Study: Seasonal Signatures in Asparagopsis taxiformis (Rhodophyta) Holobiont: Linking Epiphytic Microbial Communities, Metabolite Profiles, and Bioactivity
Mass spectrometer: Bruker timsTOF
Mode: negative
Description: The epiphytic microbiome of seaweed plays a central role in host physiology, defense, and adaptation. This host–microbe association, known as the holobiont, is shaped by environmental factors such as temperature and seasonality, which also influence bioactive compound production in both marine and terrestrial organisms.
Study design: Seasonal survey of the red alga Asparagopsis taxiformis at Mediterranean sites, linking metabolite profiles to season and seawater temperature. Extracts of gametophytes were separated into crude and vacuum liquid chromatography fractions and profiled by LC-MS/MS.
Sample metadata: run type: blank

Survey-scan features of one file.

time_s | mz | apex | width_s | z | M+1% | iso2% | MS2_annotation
659 | 718.8961 | 2.3e3 | 13 | - | - | - |
659 | 669.6047 | 2.3e3 | 27 | 1 | 57 | - |
659 | 704.9012 | 2.3e3 | 9 | - | - | - |
659 | 719.7790 | 2.3e3 | 11 | - | - | - |
659 | 719.9156 | 2.3e3 | 11 | - | - | - |
659 | 719.8597 | 2.3e3 | 11 | - | - | - |
659 | 421.1491 | 2.2e3 | 122 | - | - | - |
659 | 719.6812 | 2.2e3 | 14 | - | - | - |
659 | 705.7138 | 2.2e3 | 13 | - | - | - |
659 | 705.0541 | 2.2e3 | 9 | - | - | - |
659 | 705.4807 | 2.2e3 | 14 | 2 | 78 | - |
659 | 705.6414 | 2.1e3 | 9 | 3 | 79 | - |
659 | 949.4310 | 2.0e3 | 9 | - | - | - |
659 | 645.5137 | 2.0e3 | 66 | - | - | - |
659 | 705.8431 | 2.0e3 | 11 | - | - | - |
659 | 704.8352 | 2.0e3 | 9 | 3 | 107 | - |
659 | 704.7654 | 2.0e3 | 9 | 3 | 107 | - |
659 | 705.7831 | 2.0e3 | 9 | - | - | - |
659 | 705.9427 | 2.0e3 | 11 | - | - | - |
659 | 704.8022 | 1.9e3 | 13 | 3 | 108 | - |
659 | 411.1698 | 1.8e3 | 101 | - | - | - |
659 | 705.9073 | 1.8e3 | 11 | - | - | - |
659 | 514.2726 | 1.8e3 | 11 | - | - | - |
659 | 779.5732 | 1.8e3 | 32 | - | - | - |
659 | 171.1392 | 1.7e3 | 50 | - | - | - |
659 | 706.0107 | 1.7e3 | 9 | - | - | - |
661 | 519.3909 | 2.8e5 | 85 | 1 | 38 | - |
661 | 449.2947 | 4.9e4 | 87 | 1 | 38 | - |
661 | 365.1645 | 1.8e4 | 56 | 1 | 33 | 15 |
661 | 773.5422 | 1.6e4 | 12 | 1 | 50 | 14 |
661 | 658.2923 | 1.5e4 | 12 | 1 | 35 | 15 |
661 | 787.5579 | 1.4e4 | 12 | 1 | 49 | 18 |
661 | 831.6753 | 9.8e3 | 70 | 1 | 70 | - |
661 | 701.5421 | 6.2e3 | 37 | 1 | 60 | 33 |
661 | 710.2653 | 5.3e3 | 12 | - | - | - |
661 | 380.7145 | 4.9e3 | 48 | - | - | - |
661 | 537.3931 | 4.5e3 | 31 | 1 | 37 | 40 |
661 | 328.2863 | 4.3e3 | 12 | - | - | - |
661 | 452.0178 | 4.2e3 | 9 | - | - | - |
661 | 525.3108 | 4.1e3 | 62 | 1 | 43 | - |
661 | 172.9107 | 3.7e3 | 46 | - | - | - |
661 | 657.3351 | 3.3e3 | 39 | 1 | 56 | - |
661 | 466.0333 | 3.2e3 | 9 | - | - | - |
661 | 731.4363 | 3.0e3 | 34 | 1 | 65 | 61 |
661 | 157.1236 | 2.9e3 | 59 | - | - | - |
661 | 611.3841 | 2.9e3 | 38 | 1 | 54 | - |
661 | 884.5481 | 2.9e3 | 17 | 1 | 48 | - |
661 | 845.6368 | 2.9e3 | 39 | 1 | 82 | 49 |
661 | 548.4249 | 2.7e3 | 87 | - | - | - |
661 | 719.7103 | 2.5e3 | 9 | - | - | - |
661 | 727.5373 | 2.3e3 | 13 | - | - | - |
661 | 171.1028 | 2.1e3 | 65 | - | - | - |
661 | 704.9477 | 2.0e3 | 14 | - | - | - |
661 | 723.4970 | 2.0e3 | 42 | - | - | - |
661 | 665.4894 | 1.9e3 | 72 | - | - | - |
661 | 719.7534 | 1.8e3 | 11 | - | - | - |
661 | 712.2633 | 1.8e3 | 9 | - | - | - |
661 | 236.1056 | 1.7e3 | 62 | - | - | - |
663 | 172.9582 | 5.4e3 | 51 | - | - | - |
663 | 763.5139 | 5.4e3 | 13 | 1 | 50 | 43 |
663 | 682.3341 | 4.6e3 | 11 | - | - | - |
663 | 485.2715 | 4.2e3 | 71 | 1 | 41 | 52 |
663 | 746.3465 | 4.1e3 | 24 | 1 | 41 | - |
663 | 299.0449 | 3.9e3 | 66 | - | - | - |
663 | 403.3250 | 3.7e3 | 64 | - | - | - |
663 | 129.0558 | 2.4e3 | 68 | - | - | - |
663 | 615.3620 | 2.4e3 | 54 | - | - | - |
663 | 722.2998 | 2.3e3 | 14 | - | - | - |
663 | 773.6334 | 2.1e3 | 38 | - | - | - |
663 | 340.3248 | 2.1e3 | 19 | - | - | - |
663 | 838.5422 | 2.0e3 | 19 | 1 | 75 | - |
663 | 750.5548 | 2.0e3 | 26 | - | - | - |
663 | 580.3053 | 1.8e3 | 6 | - | - | - |
665 | 648.3121 | 1.8e4 | 9 | 1 | 33 | 9 |
665 | 668.3184 | 1.3e4 | 9 | 1 | 37 | - |
665 | 662.3283 | 9.9e3 | 9 | 1 | 36 | - |
665 | 732.3307 | 5.4e3 | 22 | - | - | - |
665 | 141.0171 | 5.0e3 | 41 | - | - | - |
665 | 874.5201 | 2.1e3 | 24 | 1 | 61 | - |
665 | 550.3861 | 2.0e3 | 70 | - | - | - |
665 | 479.4837 | 1.9e3 | 65 | - | - | - |
665 | 555.3100 | 1.7e3 | 27 | - | - | - |
666 | 311.2960 | 9.1e3 | 8 | - | - | - |
666 | 126.9223 | 3.2e3 | 74 | - | - | - |
666 | 602.4563 | 2.6e3 | 13 | - | - | - |
666 | 536.3827 | 2.0e3 | 25 | - | - | - |
666 | 680.4783 | 1.7e3 | 40 | - | - | - |
668 | 419.1517 | 5.3e3 | 98 | - | - | - |
668 | 566.4798 | 4.1e3 | 14 | 1 | 44 | - |
668 | 232.9251 | 3.5e3 | 37 | - | - | - |
668 | 692.2656 | 2.4e3 | 4 | - | - | - |
669 | 612.4855 | 2.5e3 | 18 | - | - | - |
669 | 523.3928 | 2.5e3 | 77 | - | - | - |
669 | 733.3343 | 2.0e3 | 20 | - | - | - |
669 | 601.5058 | 1.8e3 | 9 | - | - | - |
670 | 292.8923 | 2.2e3 | 48 | - | - | - |
671 | 598.5420 | 5.2e3 | 16 | 1 | 45 | - |
671 | 337.3117 | 2.3e3 | 4 | - | - | - |
672 | 434.3091 | 2.6e4 | 7 | 1 | 23 | - |
672 | 343.0205 | 3.5e3 | 6 | - | - | - |
672 | 196.8431 | 1.8e3 | 17 | - | - | - |
673 | 644.5481 | 2.3e3 | 15 | - | - | - |
673 | 552.5001 | 2.2e3 | 10 | - | - | - |
674 | 530.4665 | 8.3e3 | 26 | 1 | 27 | - |
674 | 634.5183 | 3.0e3 | 16 | 1 | 60 | 38 |
675 | 320.9984 | 4.3e3 | 13 | - | - | - |
675 | 302.9880 | 3.0e3 | 13 | - | - | - |
675 | 254.9866 | 1.8e3 | 10 | - | - | - |
677 | 529.4631 | 2.2e4 | 29 | - | - | - |
677 | 833.5623 | 1.7e3 | 10 | - | - | - |
679 | 819.5478 | 2.0e3 | 14 | - | - | - |
680 | 353.3430 | 2.8e4 | 12 | 1 | 25 | - |
680 | 130.9443 | 2.9e3 | 37 | - | - | - |
681 | 672.2730 | 8.0e3 | 9 | 1 | 34 | - |
683 | 282.2806 | 3.6e4 | 10 | 1 | 21 | - |
683 | 708.2495 | 1.7e3 | 8 | - | - | - |
684 | 686.3086 | 1.7e5 | 10 | 1 | 31 | 6 |
684 | 700.3242 | 5.7e4 | 11 | 1 | 33 | 6 |
684 | 676.2795 | 1.9e4 | 12 | 1 | 32 | 34 |
684 | 640.3018 | 3.7e3 | 15 | - | - | - |
684 | 476.2761 | 3.5e3 | 13 | - | - | - |
684 | 517.2904 | 2.1e3 | 8 | - | - | - |
684 | 405.0366 | 1.9e3 | 10 | - | - | - |
684 | 680.3174 | 1.8e3 | 12 | - | - | - |
684 | 703.2997 | 1.8e3 | 8 | - | - | - |
684 | 556.3017 | 1.6e3 | 9 | - | - | - |
686 | 496.2824 | 2.6e3 | 15 | - | - | - |
686 | 391.0213 | 2.0e3 | 12 | - | - | - |
691 | 100.9337 | 4.9e3 | 109 | - | - | - |
694 | 234.9209 | 2.2e3 | 23 | - | - | - |
696 | 174.9542 | 2.6e3 | 16 | - | - | - |
696 | 314.8942 | 2.1e3 | 14 | - | - | - |
697 | 316.8898 | 2.0e3 | 16 | - | - | - |
698 | 154.9476 | 4.9e3 | 84 | - | - | - |
698 | 703.5040 | 2.6e3 | 26 | - | - | - |
698 | 374.8604 | 1.7e3 | 14 | - | - | - |
699 | 236.9166 | 3.4e4 | 16 | - | - | - |
699 | 237.9162 | 5.8e3 | 14 | - | - | - |
699 | 320.8817 | 2.5e3 | 12 | - | - | - |
699 | 525.2118 | 1.7e3 | 10 | - | - | - |
700 | 318.8854 | 5.0e3 | 9 | - | - | - |
700 | 240.9087 | 4.2e3 | 14 | - | - | - |
700 | 239.9122 | 3.2e3 | 14 | - | - | - |
700 | 378.8525 | 3.0e3 | 12 | - | - | - |
700 | 158.9388 | 2.7e3 | 15 | - | - | - |
701 | 238.9125 | 2.0e4 | 13 | - | - | - |
701 | 178.9452 | 7.3e3 | 14 | - | - | - |
701 | 136.8919 | 4.4e3 | 20 | - | - | - |
701 | 180.9410 | 4.0e3 | 12 | - | - | - |
701 | 376.8567 | 3.6e3 | 13 | - | - | - |
701 | 298.8796 | 2.9e3 | 11 | - | - | - |
701 | 256.9231 | 2.0e3 | 11 | - | - | - |
701 | 300.8748 | 1.9e3 | 7 | - | - | - |
701 | 380.8487 | 1.7e3 | 5 | - | - | - |
702 | 134.8948 | 1.3e4 | 21 | - | - | - |
702 | 200.8924 | 3.1e3 | 12 | - | - | - |
702 | 277.8749 | 1.8e3 | 12 | - | - | - |
702 | 156.9437 | 1.7e3 | 16 | - | - | - |
702 | 278.8716 | 1.6e3 | 9 | - | - | - |
703 | 276.8752 | 7.9e3 | 15 | - | - | - |
703 | 176.9497 | 4.3e3 | 18 | - | - | - |
703 | 100.9680 | 2.7e3 | 13 | - | - | - |
703 | 198.8964 | 2.5e3 | 19 | - | - | - |
706 | 196.9030 | 2.4e3 | 56 | - | - | - |
706 | 274.8799 | 1.8e3 | 8 | - | - | - |
707 | 119.9472 | 3.2e3 | 16 | - | - | - |
711 | 180.9267 | 2.9e3 | 22 | - | - | - |
713 | 116.9727 | 2.8e3 | 23 | - | - | - |
713 | 248.8957 | 2.0e3 | 19 | - | - | - |
713 | 368.8372 | 1.6e3 | 11 | - | - | - |
714 | 246.8986 | 6.0e3 | 19 | - | - | - |
714 | 410.8229 | 1.8e3 | 11 | - | - | - |
715 | 118.9519 | 7.4e3 | 18 | - | - | - |
715 | 458.8281 | 3.0e3 | 46 | - | - | - |
715 | 354.8598 | 2.2e3 | 16 | - | - | - |
716 | 352.8626 | 6.7e3 | 20 | - | - | - |
716 | 286.8913 | 4.6e3 | 20 | - | - | - |
716 | 120.9489 | 2.6e3 | 16 | - | - | - |
716 | 288.8886 | 1.9e3 | 16 | - | - | - |
716 | 498.8200 | 1.7e3 | 17 | - | - | - |
717 | 392.8564 | 4.6e3 | 20 | - | - | - |
722 | 145.9711 | 2.1e3 | 15 | - | - | - |
723 | 310.8783 | 4.2e3 | 53 | - | - | - |
723 | 114.9344 | 3.8e3 | 53 | - | - | - |
723 | 240.8710 | 1.6e3 | 12 | - | - | - |
724 | 194.9062 | 2.0e4 | 69 | - | - | - |
724 | 350.8708 | 5.5e3 | 43 | - | - | - |
724 | 434.8555 | 4.0e3 | 47 | - | - | - |
724 | 562.8006 | 2.8e3 | 36 | - | - | - |
724 | 556.7988 | 2.1e3 | 39 | - | - | - |
725 | 116.9286 | 6.1e4 | 64 | - | - | - |
725 | 162.8936 | 1.7e3 | 12 | - | - | - |
727 | 440.8609 | 1.8e4 | 32 | - | - | - |
727 | 416.8426 | 6.3e3 | 38 | - | - | - |
727 | 355.8741 | 3.8e3 | 26 | - | - | - |
727 | 118.9271 | 2.2e3 | 46 | - | - | - |
727 | 381.8738 | 1.9e3 | 42 | - | - | - |
727 | 425.8495 | 1.8e3 | 36 | - | - | - |
727 | 567.8028 | 1.7e3 | 22 | - | - | - |
728 | 930.6901 | 2.9e3 | 27 | - | - | - |
728 | 628.7715 | 2.7e3 | 28 | - | - | - |
728 | 364.8768 | 2.0e3 | 48 | - | - | - |
728 | 160.9497 | 2.0e3 | 38 | - | - | - |
728 | 693.7640 | 2.0e3 | 24 | - | - | - |
728 | 746.7467 | 2.0e3 | 20 | - | - | - |
728 | 331.8948 | 1.9e3 | 27 | - | - | - |
728 | 646.7866 | 1.8e3 | 25 | - | - | - |
729 | 718.7618 | 5.8e3 | 25 | - | - | - |
729 | 587.7993 | 2.8e3 | 27 | 1 | 56 | - |
729 | 401.3709 | 1.8e3 | 17 | - | - | - |
729 | 652.7897 | 1.8e3 | 24 | - | - | - |
729 | 779.7307 | 1.7e3 | 20 | - | - | - |
730 | 400.8686 | 4.5e4 | 31 | 1 | 9 | - |
730 | 612.7978 | 1.4e4 | 25 | - | - | - |
730 | 117.9288 | 8.4e3 | 64 | - | - | - |
730 | 632.7945 | 5.4e3 | 21 | - | - | - |
730 | 384.8770 | 4.8e3 | 29 | - | - | - |
730 | 640.7820 | 4.4e3 | 26 | - | - | - |
730 | 620.7862 | 2.9e3 | 27 | - | - | - |
730 | 540.8211 | 2.2e3 | 43 | - | - | - |
730 | 738.7585 | 2.2e3 | 19 | - | - | - |
730 | 702.7506 | 1.6e3 | 14 | - | - | - |
731 | 206.9503 | 1.5e4 | 52 | - | - | - |
731 | 367.8831 | 1.2e4 | 26 | 1 | 18 | - |
731 | 506.8329 | 1.2e4 | 31 | - | - | - |
731 | 408.8562 | 4.7e3 | 27 | - | - | - |
731 | 456.8351 | 4.3e3 | 38 | - | - | - |
731 | 673.7669 | 2.7e3 | 23 | - | - | - |
731 | 840.7000 | 2.2e3 | 25 | - | - | - |
731 | 771.7436 | 2.2e3 | 20 | - | - | - |
731 | 526.8296 | 1.7e3 | 13 | - | - | - |
732 | 334.8968 | 3.6e4 | 38 | 1 | 5 | - |
732 | 347.8870 | 1.3e4 | 27 | - | - | - |
732 | 546.8257 | 5.5e3 | 28 | - | - | - |
732 | 665.7807 | 4.9e3 | 23 | - | - | - |
732 | 141.0171 | 4.9e3 | 127 | - | - | - |
732 | 559.8164 | 4.2e3 | 23 | - | - | - |
732 | 685.7768 | 3.8e3 | 21 | - | - | - |
732 | 375.8703 | 3.8e3 | 31 | - | - | - |
732 | 580.8135 | 2.9e3 | 30 | - | - | - |
732 | 246.9431 | 2.5e3 | 42 | - | - | - |
732 | 244.8751 | 2.4e3 | 46 | - | - | - |
732 | 482.8713 | 2.0e3 | 27 | - | - | - |
732 | 348.3887 | 2.0e3 | 9 | - | - | - |
732 | 474.8487 | 1.9e3 | 34 | - | - | - |
732 | 758.7530 | 1.6e3 | 22 | - | - | - |
733 | 188.9396 | 3.5e4 | 48 | - | - | - |
733 | 294.9044 | 2.5e4 | 40 | 1 | 5 | - |
733 | 228.9323 | 2.4e4 | 49 | - | - | - |
733 | 824.7257 | 8.0e3 | 26 | - | - | - |
733 | 162.9603 | 4.1e3 | 54 | - | - | - |
733 | 522.8070 | 3.3e3 | 33 | - | - | - |
733 | 726.7491 | 2.1e3 | 25 | - | - | - |
733 | 679.7724 | 1.9e3 | 22 | - | - | - |
733 | 734.7358 | 1.8e3 | 30 | - | - | - |
734 | 376.9072 | 3.9e3 | 43 | - | - | - |
734 | 416.8996 | 3.3e3 | 35 | - | - | - |
734 | 694.7615 | 1.8e3 | 25 | - | - | - |
734 | 184.9683 | 1.7e3 | 17 | - | - | - |
735 | 100.9858 | 1.6e4 | 46 | - | - | - |
735 | 312.9148 | 1.2e4 | 41 | - | - | - |
735 | 579.8124 | 5.5e3 | 26 | - | - | - |
735 | 134.9734 | 2.3e3 | 76 | - | - | - |
735 | 166.9577 | 2.1e3 | 57 | - | - | - |
735 | 470.8414 | 1.7e3 | 26 | - | - | - |
736 | 195.9062 | 3.8e3 | 56 | - | - | - |
736 | 270.9431 | 2.8e3 | 49 | - | - | - |
736 | 641.7786 | 2.3e3 | 30 | - | - | - |
736 | 670.7573 | 1.8e3 | 37 | - | - | - |
737 | 373.8860 | 2.2e3 | 32 | - | - | - |
737 | 567.8028 | 1.7e3 | 22 | - | - | - |
737 | 402.8690 | 1.7e3 | 38 | - | - | - |
738 | 140.9784 | 3.8e3 | 49 | - | - | - |
738 | 428.8543 | 1.7e3 | 38 | - | - | - |
739 | 144.9756 | 2.1e4 | 45 | - | - | - |
739 | 417.8620 | 4.4e3 | 35 | - | - | - |
739 | 142.9964 | 2.1e3 | 94 | - | - | - |
740 | 204.9710 | 2.3e3 | 134 | - | - | - |
740 | 178.9633 | 1.9e3 | 37 | - | - | - |
740 | 376.8664 | 1.8e3 | 22 | - | - | - |
741 | 176.8955 | 2.8e3 | 51 | - | - | - |
741 | 310.9355 | 2.8e3 | 48 | - | - | - |
741 | 396.8623 | 2.3e3 | 25 | - | - | - |
742 | 351.8913 | 2.0e3 | 26 | - | - | - |
743 | 449.8449 | 1.8e3 | 22 | - | - | - |
746 | 564.7929 | 2.0e3 | 51 | - | - | - |
746 | 476.8373 | 1.9e3 | 35 | - | - | - |
747 | 370.8731 | 2.9e3 | 45 | - | - | - |
748 | 436.8438 | 3.1e3 | 35 | - | - | - |
750 | 272.8838 | 3.5e3 | 66 | - | - | - |
755 | 264.9090 | 3.5e3 | 78 | - | - | - |
759 | 304.9016 | 1.8e3 | 38 | - | - | - |
760 | 330.8803 | 2.1e3 | 84 | - | - | - |
766 | 154.9476 | 1.7e3 | 73 | - | - | - |
769 | 224.9164 | 3.3e3 | 79 | - | - | - |
773 | 158.9443 | 1.8e3 | 49 | - | - | - |
774 | 260.8929 | 2.1e3 | 52 | - | - | - |
784 | 176.9363 | 2.2e3 | 45 | - | - | - |
805 | 217.0035 | 2.5e3 | 46 | - | - | - |
811 | 288.8879 | 1.9e3 | 54 | - | - | - |
811 | 420.1875 | 1.9e3 | 4 | - | - | - |
812 | 394.8513 | 3.6e3 | 47 | - | - | - |
814 | 364.8745 | 2.1e3 | 35 | - | - | - |
814 | 344.8778 | 1.8e3 | 23 | - | - | - |
815 | 291.8963 | 1.7e3 | 28 | - | - | - |
815 | 306.8980 | 1.6e3 | 26 | - | - | - |
816 | 328.8806 | 3.7e3 | 52 | - | - | - |
816 | 434.8473 | 2.4e3 | 50 | - | - | - |
817 | 347.8867 | 2.1e3 | 28 | - | - | - |
817 | 500.8156 | 2.1e3 | 43 | - | - | - |
817 | 417.8577 | 1.7e3 | 17 | - | - | - |
818 | 400.8684 | 1.3e4 | 38 | 1 | 9 | - |
818 | 312.9147 | 7.0e3 | 46 | - | - | - |
820 | 144.9651 | 3.8e3 | 13 | - | - | - |
820 | 367.8832 | 1.9e3 | 33 | - | - | - |
821 | 299.0452 | 3.5e3 | 13 | - | - | - |
822 | 140.9784 | 3.9e3 | 48 | - | - | - |
823 | 239.0780 | 3.3e4 | 8 | 1 | 18 | 8 |
823 | 261.0600 | 8.5e3 | 8 | - | - | - |
823 | 221.0673 | 6.0e3 | 8 | - | - | - |
823 | 301.0524 | 5.2e3 | 9 | - | - | - |
823 | 512.9811 | 2.6e3 | 8 | - | - | - |
823 | 407.0164 | 2.6e3 | 7 | - | - | - |
823 | 472.9888 | 1.9e3 | 6 | - | - | - |
823 | 578.9524 | 1.9e3 | 6 | - | - | - |
823 | 343.0626 | 1.6e3 | 6 | - | - | - |
824 | 309.1711 | 2.4e3 | 6 | - | - | - |
826 | 293.1762 | 6.7e4 | 7 | 1 | 18 | - | C17H25O4-
826 | 236.1058 | 1.8e4 | 7 | 1 | 16 | - |
826 | 221.1546 | 1.2e4 | 5 | - | - | - |
826 | 220.1471 | 9.0e3 | 6 | - | - | - |
826 | 315.1582 | 5.7e3 | 6 | - | - | - |
826 | 461.1150 | 2.3e3 | 5 | - | - | - |
827 | 456.8351 | 2.5e3 | 38 | - | - | - |
828 | 416.8422 | 3.7e3 | 40 | - | - | - |
828 | 246.9433 | 1.7e3 | 26 | - | - | - |
829 | 350.8709 | 4.4e3 | 46 | - | - | - |
829 | 310.8782 | 4.0e3 | 49 | - | - | - |
829 | 612.7974 | 2.2e3 | 29 | - | - | - |
830 | 294.9043 | 1.4e4 | 45 | - | - | - |
830 | 122.9677 | 1.0e4 | 48 | - | - | - |
830 | 162.9603 | 3.7e3 | 48 | - | - | - |
830 | 222.9153 | 3.7e3 | 55 | - | - | - |
831 | 188.9396 | 3.1e4 | 50 | - | - | - |
831 | 506.8327 | 3.4e3 | 37 | - | - | - |
832 | 334.8969 | 1.6e4 | 44 | - | - | - |
832 | 440.8610 | 5.6e3 | 37 | - | - | - |
832 | 204.9136 | 4.8e3 | 49 | - | - | - |
832 | 376.9073 | 2.0e3 | 57 | - | - | - |
834 | 244.9062 | 3.8e3 | 45 | - | - | - |
834 | 209.1549 | 3.0e3 | 4 | - | - | - |
834 | 310.9356 | 1.7e3 | 59 | - | - | - |
835 | 277.1848 | 9.4e3 | 7 | - | - | - |
835 | 458.8282 | 1.6e3 | 34 | - | - | - |
836 | 235.1220 | 1.6e4 | 6 | - | - | - |
836 | 221.1550 | 1.1e4 | 6 | - | - | - |
836 | 292.1925 | 7.0e3 | 7 | - | - | - |
838 | 265.1486 | 4.2e3 | 7 | - | - | - |
838 | 244.8753 | 2.6e3 | 42 | - | - | - |
839 | 291.2004 | 7.1e3 | 8 | - | - | - |
840 | 171.1393 | 2.4e3 | 5 | - | - | - |
840 | 434.8541 | 1.8e3 | 8 | - | - | - |
841 | 311.1691 | 4.9e3 | 6 | - | - | - |
841 | 178.9032 | 2.1e3 | 53 | - | - | - |
842 | 166.9576 | 2.3e3 | 53 | - | - | - |
843 | 305.2166 | 4.9e3 | 7 | - | - | - |
845 | 325.1848 | 5.0e3 | 6 | - | - | - |
846 | 392.8560 | 1.8e3 | 31 | - | - | - |
847 | 319.2322 | 2.0e3 | 5 | - | - | - |
850 | 339.2003 | 4.1e3 | 6 | - | - | - |
850 | 274.1819 | 2.4e3 | 4 | - | - | - |
853 | 473.2834 | 3.6e3 | 5 | - | - | - |
857 | 365.1647 | 7.5e3 | 31 | - | - | - |
857 | 443.1423 | 1.9e3 | 36 | - | - | - |
859 | 199.1706 | 3.3e3 | 6 | - | - | - |
861 | 366.1661 | 2.6e3 | 29 | - | - | - |
863 | 519.3912 | 2.4e3 | 25 | - | - | - |
863 | 534.4095 | 2.0e3 | 31 | - | - | - |
863 | 221.0674 | 1.9e3 | 43 | - | - | - |
864 | 407.2660 | 2.5e4 | 36 | 1 | 32 | 13 |
864 | 700.3247 | 1.6e3 | 25 | - | - | - |
865 | 389.3099 | 1.0e4 | 32 | 1 | 28 | - |
865 | 429.2480 | 3.7e3 | 42 | - | - | - |
865 | 467.2310 | 2.6e3 | 32 | - | - | - |
865 | 469.2399 | 2.3e3 | 45 | - | - | - |
865 | 641.5737 | 2.3e3 | 30 | - | - | - |
865 | 156.9552 | 2.2e3 | 51 | - | - | - |
865 | 375.2940 | 1.9e3 | 30 | - | - | - |
865 | 327.1801 | 1.8e3 | 27 | - | - | - |
866 | 305.1981 | 1.8e4 | 35 | 1 | 27 | 10 |
866 | 329.2889 | 1.7e4 | 44 | 1 | 28 | - |
866 | 533.4071 | 4.7e3 | 30 | - | - | - |
866 | 225.1868 | 3.5e3 | 4 | - | - | - |
866 | 701.5948 | 2.3e3 | 33 | - | - | - |
866 | 468.2895 | 2.0e3 | 35 | - | - | - |
866 | 489.2695 | 1.8e3 | 35 | - | - | - |
867 | 718.3156 | 5.6e3 | 36 | - | - | - |
867 | 510.3651 | 2.9e3 | 24 | - | - | - |
867 | 453.2714 | 2.7e3 | 30 | - | - | - |
867 | 172.9582 | 2.5e3 | 43 | - | - | - |
